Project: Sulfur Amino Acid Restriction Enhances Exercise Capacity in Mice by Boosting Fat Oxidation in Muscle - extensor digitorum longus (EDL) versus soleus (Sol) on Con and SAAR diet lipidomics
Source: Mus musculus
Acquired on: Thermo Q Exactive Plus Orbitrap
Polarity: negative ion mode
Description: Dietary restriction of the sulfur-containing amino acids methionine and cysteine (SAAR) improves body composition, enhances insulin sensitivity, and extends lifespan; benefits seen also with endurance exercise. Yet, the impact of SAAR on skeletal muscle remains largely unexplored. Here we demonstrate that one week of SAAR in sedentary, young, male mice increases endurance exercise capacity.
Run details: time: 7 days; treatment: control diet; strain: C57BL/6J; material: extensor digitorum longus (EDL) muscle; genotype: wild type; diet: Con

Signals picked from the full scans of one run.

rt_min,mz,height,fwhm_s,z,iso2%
18.90,253.145,7.9e4,21,-,-
18.93,653.480,1.3e5,17,-,-
18.93,323.190,9.8e4,162,-,-
18.93,465.281,9.0e4,14,-,-
18.95,723.724,1.7e5,32,-,-
18.95,431.337,7.9e4,50,-,-
18.97,582.369,9.5e4,14,-,-
18.97,723.594,8.5e4,27,-,-
18.97,999.771,8.2e4,22,-,-
18.97,770.361,8.1e4,10,-,-
18.97,277.181,7.9e4,77,-,-
19.00,397.159,1.2e5,68,-,-
19.00,792.745,9.0e4,10,-,-
19.00,890.817,8.2e4,7,-,-
19.00,811.588,7.9e4,27,-,-
19.02,749.616,1.0e5,59,-,-
19.04,927.947,2.1e5,11,1,-
19.04,859.657,1.5e5,10,1,-
19.07,684.601,1.3e5,27,-,-
19.07,838.788,1.2e5,11,-,-
19.07,724.727,1.1e5,31,-,-
19.09,693.531,7.5e5,10,1,16
19.09,794.761,1.9e5,14,1,-
19.09,369.127,1.4e5,60,-,-
19.09,916.574,1.3e5,11,-,-
19.09,791.636,8.0e4,25,-,-
19.11,355.112,1.1e5,71,-,-
19.11,690.722,1.1e5,21,-,-
19.11,349.242,8.9e4,108,-,-
19.11,368.361,8.6e4,92,-,-
19.14,885.676,3.8e5,13,1,49
19.14,987.786,1.3e5,14,-,-
19.16,760.309,1.4e5,11,-,-
19.16,506.204,1.3e5,64,-,-
19.16,381.231,9.4e4,120,-,-
19.18,835.660,2.2e5,10,1,-
19.18,909.674,2.0e5,14,1,-
19.18,427.306,1.0e5,33,-,-
19.20,909.503,2.6e5,14,1,-
19.20,502.209,8.8e4,29,-,-
